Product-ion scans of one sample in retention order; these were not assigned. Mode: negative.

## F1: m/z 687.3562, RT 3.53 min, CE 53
498.2902(73)
124.0092(4)
106.9822(7)
80.9656(13)
79.9577(100)

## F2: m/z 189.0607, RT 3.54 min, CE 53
133.1333(44)
113.1481(34)
100.9195(36)
99.0273(48)
91.9949(85)
91.9891(100)
59.0136(33)
58.0298(32)

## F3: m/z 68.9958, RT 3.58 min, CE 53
64.9093(100)
61.3207(77)
52.9201(84)

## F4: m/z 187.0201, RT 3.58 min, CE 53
139.4480(31)
111.5596(28)
99.1520(24)
94.1661(23)
91.9902(100)
59.3856(21)

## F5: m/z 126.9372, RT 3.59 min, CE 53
91.9924(52)
82.9466(100)
72.3954(16)
71.5708(16)
63.5344(12)
59.3017(14)
54.1530(14)

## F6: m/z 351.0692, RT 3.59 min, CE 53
351.0699(37)
213.2046(23)
128.0367(32)
103.8861(21)
100.0945(20)
100.0687(28)
91.9898(100)
58.0301(20)

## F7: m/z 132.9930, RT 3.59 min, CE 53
114.1363(13)
112.9869(18)
91.9910(19)
68.9959(100)

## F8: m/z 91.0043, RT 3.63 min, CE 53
85.3889(96)
66.3138(100)
60.6573(96)
60.6395(99)
57.8952(94)
56.2424(79)
51.5290(79)

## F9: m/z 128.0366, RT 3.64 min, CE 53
128.0368(100)
79.3578(13)
71.0284(10)
65.6663(9)
53.8846(9)

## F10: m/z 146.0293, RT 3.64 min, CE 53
129.0215(77)
89.9471(45)
85.0300(70)
59.0137(100)

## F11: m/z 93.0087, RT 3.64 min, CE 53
93.0103(100)
70.9308(23)
65.9985(43)
65.0147(86)
64.0068(49)
63.0158(22)

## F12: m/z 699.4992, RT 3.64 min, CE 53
691.0909(4)
499.9121(4)
474.9546(5)
469.5212(5)
461.4688(4)
369.2793(4)
283.2657(13)
195.0665(4)
145.0995(4)
91.9916(12)
78.9594(100)
74.1065(5)

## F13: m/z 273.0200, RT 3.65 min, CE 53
225.0706(22)
91.9917(24)
89.0252(21)
69.9087(19)
68.9959(100)
57.9816(18)

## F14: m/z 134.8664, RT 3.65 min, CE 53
134.8667(100)
92.0262(16)
91.9949(8)
91.9897(12)
89.0253(31)
57.0390(8)

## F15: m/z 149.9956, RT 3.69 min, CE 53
149.9959(100)
106.0056(50)
91.9887(38)
65.0866(27)
61.9097(26)
58.9394(27)

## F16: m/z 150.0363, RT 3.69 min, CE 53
122.0017(25)
106.0062(48)
91.9902(100)

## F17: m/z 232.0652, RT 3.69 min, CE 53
191.6610(13)
91.9907(29)
86.8105(12)
80.9657(100)
79.9578(74)

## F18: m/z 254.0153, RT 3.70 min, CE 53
195.8962(7)
180.9028(7)
61.9884(100)
52.9944(5)

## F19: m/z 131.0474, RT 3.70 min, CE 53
107.5096(18)
105.8860(17)
88.0412(100)
80.8404(16)
79.4520(18)
69.2189(17)
69.1951(16)
53.6657(14)

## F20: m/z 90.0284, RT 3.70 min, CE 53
90.0286(100)
65.5148(27)
64.4732(29)

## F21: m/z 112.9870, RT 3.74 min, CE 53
68.9959(100)

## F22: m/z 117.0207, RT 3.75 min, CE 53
117.0211(29)
99.0097(10)
76.9136(5)
73.0297(100)

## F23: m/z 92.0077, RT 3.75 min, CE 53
82.9992(99)
79.8314(100)
65.4865(83)
61.0433(92)
54.2731(79)

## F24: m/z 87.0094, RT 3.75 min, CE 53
87.0091(100)
58.0923(60)
51.3240(60)

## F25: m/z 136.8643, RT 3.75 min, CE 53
136.8643(100)
131.5929(43)
122.7499(36)
122.1734(42)
81.3169(32)
62.6159(29)
58.2580(27)
55.7073(38)

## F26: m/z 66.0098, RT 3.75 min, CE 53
66.0099(100)
52.5349(2)

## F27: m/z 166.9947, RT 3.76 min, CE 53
149.9758(17)
91.9903(40)
70.9552(19)
68.9959(100)

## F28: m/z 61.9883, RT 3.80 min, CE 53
61.9883(100)

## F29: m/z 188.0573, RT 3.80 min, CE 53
102.0572(69)
91.9934(100)
76.4620(54)
59.0136(50)
56.2377(48)

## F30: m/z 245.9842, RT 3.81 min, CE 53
160.9268(25)
91.9928(65)
91.9870(30)
73.8756(15)
61.9884(100)

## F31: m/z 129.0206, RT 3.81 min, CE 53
120.1386(50)
115.1305(68)
91.9926(58)
84.9437(100)

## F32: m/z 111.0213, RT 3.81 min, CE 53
111.0217(99)
96.0982(65)
91.9910(81)
79.9576(100)

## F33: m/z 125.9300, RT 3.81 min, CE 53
125.9293(100)
96.8869(72)
79.9960(77)
72.0279(62)

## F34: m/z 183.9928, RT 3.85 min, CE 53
170.1460(4)
113.9901(16)
112.9868(9)
69.9992(49)
68.9958(100)
64.0005(4)
55.9997(4)
52.0424(4)

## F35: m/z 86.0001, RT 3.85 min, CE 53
86.0001(100)
62.4287(8)
50.5196(7)

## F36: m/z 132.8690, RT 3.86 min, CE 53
132.8693(92)
112.9877(16)
112.0386(10)
91.9892(15)
68.9960(100)

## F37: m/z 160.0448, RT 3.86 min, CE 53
101.2095(95)
96.3084(84)
93.1740(95)
86.6972(100)
84.5128(98)
71.8728(80)
52.8253(75)

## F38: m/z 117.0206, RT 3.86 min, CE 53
107.2209(100)
93.1807(75)
79.3389(76)
71.4281(81)
67.3536(93)
64.9336(83)
60.9925(74)
50.5782(77)

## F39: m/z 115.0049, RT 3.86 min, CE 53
91.9897(100)
55.9118(39)
51.9414(36)
51.3734(44)
51.3489(42)

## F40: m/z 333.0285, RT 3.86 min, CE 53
253.0704(23)
161.0265(32)
135.0465(29)
133.0304(100)
91.9900(95)
59.9734(17)

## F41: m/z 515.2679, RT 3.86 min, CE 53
510.8066(22)
407.2821(67)
204.0698(16)
186.0338(15)
139.1387(15)
91.9906(100)
81.9542(30)
80.9658(17)
79.9578(83)
67.9944(14)

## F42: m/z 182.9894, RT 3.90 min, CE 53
112.9871(24)
68.9958(100)

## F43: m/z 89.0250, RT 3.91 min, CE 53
89.0251(100)
87.0093(2)
71.0140(3)
67.0215(1)
54.0636(1)

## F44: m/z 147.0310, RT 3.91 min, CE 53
116.9286(39)
91.3117(42)
79.3627(37)
77.9985(39)
62.6021(38)
59.0137(100)

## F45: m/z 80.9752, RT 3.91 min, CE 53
72.1420(100)
62.3206(77)
56.2260(73)

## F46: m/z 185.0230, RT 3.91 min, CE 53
94.0821(23)
91.9898(19)
89.8839(21)
81.0245(25)
68.9961(100)

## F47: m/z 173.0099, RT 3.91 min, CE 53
94.2774(46)
91.9895(100)
86.7093(50)
70.9179(55)
66.6367(49)
62.7962(44)
61.9291(45)

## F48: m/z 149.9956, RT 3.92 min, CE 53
91.9922(100)
57.5471(86)
56.1476(83)

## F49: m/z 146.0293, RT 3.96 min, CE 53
130.1170(70)
114.9085(66)
93.0954(59)
91.9929(100)
74.9213(64)

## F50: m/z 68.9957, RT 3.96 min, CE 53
60.2434(100)
56.8337(84)
52.1761(82)

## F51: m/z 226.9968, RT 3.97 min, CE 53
169.1939(35)
91.9943(100)
91.9882(73)
73.9901(30)

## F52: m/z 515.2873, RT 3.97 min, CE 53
515.2847(100)
414.4384(10)
407.2815(39)
292.9438(9)
158.8201(9)
91.9930(12)
91.9883(10)
85.9780(8)
81.9537(21)
79.9579(90)
75.9274(9)
55.9456(7)

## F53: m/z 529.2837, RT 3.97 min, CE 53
529.2812(31)
134.9123(8)
105.0506(8)
96.9612(100)
91.9900(37)
79.9578(18)
69.0070(9)
52.9904(7)

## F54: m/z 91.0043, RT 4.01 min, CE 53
67.1898(100)
59.8630(80)
54.9449(93)

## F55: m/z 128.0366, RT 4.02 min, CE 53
128.0367(100)
80.2900(18)
73.3305(19)
73.1930(20)
54.2291(15)
54.2176(19)
51.1944(16)

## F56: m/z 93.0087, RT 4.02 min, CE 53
93.0102(100)
80.9390(26)
65.0144(68)
58.9046(20)

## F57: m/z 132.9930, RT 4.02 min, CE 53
112.9871(12)
91.9910(12)
68.9959(100)

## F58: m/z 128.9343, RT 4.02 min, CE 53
85.7733(40)
84.9436(100)
64.8040(31)
51.6749(30)

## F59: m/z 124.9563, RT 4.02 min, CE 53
96.9609(100)
74.9159(12)
73.0112(12)
51.9314(11)

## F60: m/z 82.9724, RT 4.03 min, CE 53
80.1069(100)
73.6494(95)
68.5962(93)

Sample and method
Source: Mus musculus
MS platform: Thermo Q Exactive Orbitrap
Time: 4 h after injection
Material: duodenum intestinal content
Treatment: vehicle (saline)
This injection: treatment group: Vehicle; chromatography: HILIC; Merck SeQuant ZIC-HILIC (150 x 2.1 mm, 5 µm); sample source: Intestinal content
Project: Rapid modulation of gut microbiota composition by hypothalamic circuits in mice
